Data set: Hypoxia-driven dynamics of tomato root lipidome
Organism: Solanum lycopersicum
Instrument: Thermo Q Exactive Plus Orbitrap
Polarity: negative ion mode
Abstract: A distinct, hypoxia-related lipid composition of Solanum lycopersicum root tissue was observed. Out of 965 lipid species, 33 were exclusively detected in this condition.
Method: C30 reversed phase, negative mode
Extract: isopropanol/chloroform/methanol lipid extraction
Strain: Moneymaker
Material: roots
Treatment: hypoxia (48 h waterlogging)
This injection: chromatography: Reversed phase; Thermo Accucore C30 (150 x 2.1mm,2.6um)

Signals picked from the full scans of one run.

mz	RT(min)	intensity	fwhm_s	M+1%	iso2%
337.2025	1.13	8.4e4	11	-	-
681.2984	1.16	5.7e5	8	41	-
337.1273	1.16	5.6e5	6	-	-
340.2131	1.16	5.6e5	8	-	-
295.1553	1.16	5.4e5	14	31	-
661.3594	1.16	4.6e5	6	-	-
435.2237	1.16	4.4e5	6	-	-
146.9225	1.16	4.0e5	11	-	-
315.1817	1.16	3.4e5	14	-	-
343.2129	1.16	3.2e5	21	-	-
287.2231	1.16	2.7e5	14	-	-
209.1543	1.16	2.7e5	10	-	-
517.3172	1.16	2.7e5	6	-	-
273.1710	1.16	2.6e5	14	-	-
296.1505	1.16	2.2e5	8	-	-
329.1973	1.16	2.1e5	11	-	-
283.1918	1.16	1.9e5	11	-	-
337.1660	1.16	1.8e5	13	-	-
413.1432	1.16	1.7e5	5	-	-
213.1492	1.16	1.7e5	14	-	-
495.2872	1.16	1.6e5	8	-	-
307.1917	1.16	1.5e5	14	-	-
259.1109	1.16	1.5e5	10	-	-
130.0497	1.16	1.4e5	13	-	-
194.0351	1.16	1.3e5	401	-	-
348.2185	1.16	1.2e5	8	-	-
207.1022	1.16	9.9e4	11	-	-
305.1763	1.16	9.5e4	13	-	-
339.2176	1.16	9.4e4	16	-	-
351.2180	1.16	7.1e4	10	-	-
201.1490	1.18	5.6e5	10	-	-
257.1759	1.18	4.7e5	8	-	-
325.1661	1.18	4.3e5	8	-	-
381.1535	1.18	3.8e5	10	-	-
397.1480	1.18	3.6e5	13	-	-
207.1386	1.18	3.4e5	6	-	-
231.1600	1.18	3.1e5	13	-	-
225.1492	1.18	3.0e5	11	-	-
361.1637	1.18	2.9e5	6	-	-
285.2074	1.18	2.7e5	13	-	-
269.1761	1.18	2.5e5	13	-	-
367.0856	1.18	2.4e5	10	-	-
577.3387	1.18	2.3e5	6	-	-
279.1603	1.18	2.3e5	13	-	-
209.1179	1.18	2.3e5	8	-	-
160.9784	1.18	1.9e5	56	-	-
357.2286	1.18	1.8e5	11	-	-
428.0699	1.18	1.7e5	8	-	-
224.0925	1.18	1.7e5	11	-	-
318.1922	1.18	1.6e5	8	-	-
341.1607	1.18	1.5e5	16	-	-
355.2129	1.18	1.5e5	30	-	-
245.1759	1.18	1.4e5	10	-	-
227.1649	1.18	1.2e5	8	-	-
158.9676	1.18	1.1e5	42	-	-
256.1637	1.18	1.1e5	19	-	-
197.1542	1.18	1.0e5	6	-	-
235.1338	1.18	9.8e4	8	-	-
291.1605	1.18	9.6e4	6	-	-
295.1915	1.18	8.3e4	10	-	-
361.1330	1.18	8.2e4	6	-	-
297.2072	1.18	7.4e4	14	-	-
197.8074	1.21	5.4e5	6	-	-
194.0816	1.21	4.9e5	8	-	-
277.1844	1.21	4.9e5	6	-	-
195.8102	1.21	4.0e5	5	20	-
135.8936	1.21	3.9e5	13	-	-
313.2387	1.21	3.2e5	10	-	-
249.1494	1.21	2.6e5	14	-	-
211.1336	1.21	2.4e5	16	-	-
281.1759	1.21	2.3e5	10	-	-
271.1918	1.21	2.1e5	10	-	-
382.2390	1.21	1.9e5	10	-	-
463.2707	1.21	1.9e5	8	-	-
431.1488	1.21	1.8e5	6	-	-
215.1649	1.21	1.6e5	14	-	-
137.8907	1.21	1.6e5	11	-	-
339.2331	1.21	1.5e5	10	-	-
118.9444	1.21	1.2e5	6	-	-
115.9148	1.21	7.3e4	11	-	-
581.2412	1.21	7.0e4	6	-	-
170.8324	1.24	5.5e5	10	-	-
165.8364	1.24	4.4e5	8	-	-
163.8393	1.24	4.2e5	8	-	-
168.8354	1.24	3.7e5	9	-	-
172.8293	1.24	2.6e5	9	-	-
473.2909	1.24	2.2e5	6	-	-
319.1319	1.24	1.8e5	8	-	-
243.0330	1.24	1.6e5	11	-	-
350.9923	1.24	1.1e5	8	-	-
116.8646	1.24	1.0e5	6	-	-
288.0310	1.24	1.0e5	11	-	-
223.0457	1.24	9.6e4	14	-	-
169.8625	1.24	9.3e4	6	-	-
419.2443	1.24	8.9e4	6	-	-
129.8781	1.24	7.8e4	11	-	-
235.0848	1.24	6.4e4	18	-	-
141.0182	1.24	6.1e4	6	-	-
179.1152	1.26	3.5e5	16	-	-
303.9729	1.26	3.0e5	6	-	-
179.1837	1.26	2.9e5	13	-	-
179.8915	1.26	2.8e5	10	-	-
217.0811	1.26	2.6e5	8	-	-
179.1135	1.26	2.5e5	8	-	-
207.8363	1.26	2.3e5	6	-	-
293.1009	1.26	2.1e5	16	-	-
205.8391	1.26	2.1e5	6	-	-
412.0838	1.26	2.0e5	11	-	-
305.9698	1.26	2.0e5	10	-	-
174.8282	1.26	1.3e5	6	-	-
153.8675	1.26	1.3e5	6	-	-
181.8887	1.26	1.3e5	6	-	-
173.8683	1.26	1.2e5	9	-	-
479.2274	1.26	1.0e5	10	-	-
324.7950	1.26	9.2e4	10	-	-
314.0017	1.26	8.9e4	6	-	-
135.9014	1.26	7.5e4	10	-	-
255.1603	1.29	5.5e5	32	-	-
100.9245	1.29	4.2e5	14	-	-
132.8667	1.29	1.9e5	11	-	-
322.7978	1.29	1.6e5	8	-	-
134.8638	1.29	1.1e5	11	-	-
236.0827	1.29	1.0e5	21	-	-
352.9933	1.29	8.7e4	14	-	-
293.1399	1.29	8.0e4	19	-	-
150.9900	1.29	6.4e4	22	-	-
211.1699	1.29	6.0e4	13	-	-
210.0893	1.29	5.3e4	16	-	-
334.1661	1.34	5.2e5	10	13	-
430.1639	1.34	3.6e5	8	-	-
158.9808	1.34	8.8e4	29	-	-
106.9171	1.34	8.3e4	626	-	-
395.1713	1.37	5.5e5	29	-	-
540.1174	1.37	1.9e5	8	-	-
541.1022	1.37	1.8e5	10	-	-
324.0303	1.37	8.4e4	13	-	-
539.1103	1.37	6.6e4	10	-	-
107.9250	1.37	6.4e4	104	-	-
115.9151	1.40	1.1e5	11	-	-
144.9280	1.40	8.7e4	10	-	-
262.0303	1.40	8.2e4	14	-	-
112.9462	1.40	7.7e4	16	-	-
146.9224	1.42	5.3e5	19	-	-
115.8798	1.45	9.6e4	13	-	-
279.1637	1.45	9.1e4	10	-	-
193.0378	1.45	5.9e4	16	-	-
112.0026	1.45	5.6e4	22	-	-
312.1724	1.48	2.1e5	34	-	-
335.1503	1.48	7.9e4	27	-	-
115.9152	1.50	1.6e5	30	-	-
151.9879	1.50	1.4e5	212	-	-
217.8536	1.50	1.1e5	58	-	-
394.0793	1.50	8.1e4	13	-	-
157.1224	1.50	7.5e4	16	-	-
103.9299	1.50	5.4e4	35	-	-
216.8534	1.53	4.1e5	88	-	-
239.0670	1.53	1.8e5	21	-	-
112.9879	1.53	1.0e5	37	-	-
267.1968	1.53	9.4e4	26	-	-
158.9088	1.53	8.8e4	30	-	-
443.1827	1.53	7.0e4	27	-	-
414.0771	1.53	6.3e4	14	-	-
302.0466	1.56	5.6e5	18	16	-
286.0517	1.56	1.2e5	10	-	-
258.0570	1.56	1.2e5	14	-	-
193.9308	1.56	1.1e5	37	-	-
112.9802	1.56	9.6e4	8	-	-
396.0884	1.56	9.0e4	26	-	-
159.9382	1.56	6.4e4	43	-	-
101.9400	1.58	3.1e5	29	-	-
315.2542	1.58	1.3e5	30	-	-
115.9608	1.58	1.1e5	26	-	-
144.9802	1.58	6.8e4	19	-	-
141.0183	1.58	5.3e4	18	-	-
255.0543	1.58	5.2e4	14	-	-
116.9224	1.61	6.0e4	8	-	-
361.2137	1.61	5.8e4	21	-	-
353.2006	1.64	5.5e5	11	19	-
421.2269	1.64	2.5e5	16	29	-
144.9163	1.64	1.2e5	19	-	-
481.2024	1.64	9.3e4	16	-	-
115.9249	1.64	8.2e4	70	-	-
112.9896	1.64	6.0e4	13	-	-
135.8936	1.66	4.4e5	22	-	-
430.1640	1.66	3.7e5	14	31	37
128.9273	1.66	1.9e5	35	-	-
165.8364	1.66	1.9e5	16	-	-
319.8173	1.66	1.9e5	18	-	-
206.9722	1.66	1.8e5	177	-	-
132.8990	1.66	1.8e5	32	-	-
153.8676	1.66	1.7e5	6	-	-
137.8907	1.66	1.5e5	21	-	-
321.8143	1.66	1.5e5	18	-	-
322.7979	1.66	1.0e5	27	-	-
314.7661	1.66	1.0e5	13	-	-
312.7693	1.66	9.9e4	19	-	-
329.8462	1.66	9.5e4	16	-	-
155.8646	1.66	7.2e4	16	-	-
159.9779	1.69	5.2e5	62	-	-
121.0282	1.69	5.1e5	64	-	-
